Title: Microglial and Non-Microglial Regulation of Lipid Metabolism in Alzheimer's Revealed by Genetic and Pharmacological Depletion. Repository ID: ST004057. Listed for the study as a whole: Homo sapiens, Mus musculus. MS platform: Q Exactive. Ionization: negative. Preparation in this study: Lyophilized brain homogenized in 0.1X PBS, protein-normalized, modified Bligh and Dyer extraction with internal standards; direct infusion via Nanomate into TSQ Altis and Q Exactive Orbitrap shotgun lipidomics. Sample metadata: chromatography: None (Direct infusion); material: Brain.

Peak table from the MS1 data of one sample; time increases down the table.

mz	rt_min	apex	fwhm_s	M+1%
838.366	3.79	1.4e4	7	-
760.412	3.79	1.4e4	4	-
741.499	3.83	1.2e4	5	-
796.372	3.84	2.1e4	7	-
923.609	3.84	1.8e4	8	-
792.564	3.84	1.6e4	4	-
904.594	3.85	1.8e4	8	-
751.425	3.85	1.6e4	5	-
820.539	3.85	1.6e4	7	-
880.424	3.85	1.4e4	3	-
545.318	3.85	1.4e4	3	-
752.555	3.86	2.4e4	4	-
702.541	3.86	1.6e4	3	-
579.256	3.86	1.1e4	4	-
726.453	3.86	1.9e4	7	-
742.936	3.87	7.8e4	3	-
692.939	3.87	7.6e4	4	-
904.926	3.87	6.0e4	4	-
859.929	3.87	2.9e4	9	-
598.429	3.87	2.8e4	7	-
510.377	3.87	2.8e4	3	-
556.314	3.87	2.4e4	6	-
689.482	3.87	2.4e4	7	-
820.602	3.87	2.3e4	6	-
876.482	3.87	2.3e4	5	-
631.485	3.87	2.2e4	5	-
765.536	3.87	2.1e4	5	-
826.348	3.87	1.9e4	5	-
754.512	3.87	1.9e4	5	-
898.506	3.87	1.9e4	4	-
681.500	3.87	1.9e4	7	-
632.444	3.87	1.9e4	4	-
790.416	3.88	1.4e4	7	-
936.915	3.89	5.7e4	3	-
987.916	3.89	5.2e4	4	-
864.613	3.89	1.5e4	4	-
893.616	3.90	1.8e4	6	-
572.478	3.91	1.5e4	6	-
845.606	3.92	1.7e4	6	-
613.512	3.92	1.7e4	6	-
889.667	3.93	2.1e4	10	-
709.454	3.93	2.1e4	2	-
542.372	3.93	1.9e4	5	-
872.516	3.93	1.8e4	5	-
845.543	3.93	1.3e4	4	-
910.548	3.93	1.3e4	5	-
853.945	3.93	1.3e4	4	-
892.925	3.96	7.9e4	4	-
787.526	3.96	6.6e4	8	-
560.400	3.96	3.1e4	3	-
535.230	3.96	2.4e4	5	-
877.622	3.96	2.3e4	11	-
702.541	3.97	2.0e4	4	-
754.494	3.97	1.5e4	5	-
